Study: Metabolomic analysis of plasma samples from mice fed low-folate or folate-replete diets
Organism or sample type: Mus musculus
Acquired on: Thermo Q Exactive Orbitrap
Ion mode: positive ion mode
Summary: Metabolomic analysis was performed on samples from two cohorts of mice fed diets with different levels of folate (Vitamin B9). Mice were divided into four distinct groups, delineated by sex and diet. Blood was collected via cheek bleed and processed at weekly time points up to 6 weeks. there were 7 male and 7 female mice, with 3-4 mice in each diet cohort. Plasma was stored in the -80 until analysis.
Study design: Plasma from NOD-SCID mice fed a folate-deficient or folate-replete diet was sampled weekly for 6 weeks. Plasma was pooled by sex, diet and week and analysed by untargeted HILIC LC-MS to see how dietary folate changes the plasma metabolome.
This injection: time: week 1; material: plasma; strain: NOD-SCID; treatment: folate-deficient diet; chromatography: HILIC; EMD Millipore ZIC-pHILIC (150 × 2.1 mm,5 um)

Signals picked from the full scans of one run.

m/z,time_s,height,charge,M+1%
340.865,1082,3.1e5,-,-
413.873,1082,2.8e5,-,-
531.832,1082,2.6e5,-,-
413.266,1082,2.4e5,-,-
186.957,1082,1.4e5,-,-
175.090,1082,9.7e4,-,-
252.025,1084,7.1e5,-,-
84.964,1084,3.0e5,-,-
659.275,1084,1.7e5,-,-
136.022,1085,1.7e5,-,-
286.928,1085,1.4e5,-,-
103.955,1085,1.1e5,-,-
213.036,1086,1.9e5,-,-
317.997,1086,1.6e5,-,-
165.114,1087,1.3e5,-,-
173.154,1087,1.3e5,-,-
186.944,1089,1.7e5,-,-
253.059,1089,1.5e5,-,-
199.181,1089,1.3e5,-,-
172.153,1089,1.1e5,-,-
180.964,1091,2.2e5,-,-
158.154,1091,1.9e5,-,-
121.966,1091,1.8e5,-,-
100.076,1091,1.1e5,-,-
136.076,1091,8.2e4,-,-
130.159,1091,8.0e4,-,-
194.115,1092,3.5e5,-,-
84.911,1092,1.4e5,-,-
113.071,1092,1.1e5,-,-
189.113,1092,9.4e4,-,-
145.986,1092,7.4e4,-,-
144.066,1092,7.2e4,-,-
408.890,1093,2.0e5,-,-
236.954,1093,1.3e5,-,-
650.787,1093,1.0e5,-,-
364.900,1094,9.8e5,-,-
192.965,1094,9.5e5,-,-
430.872,1094,6.9e5,-,-
228.007,1094,4.4e5,-,-
470.865,1094,4.1e5,-,-
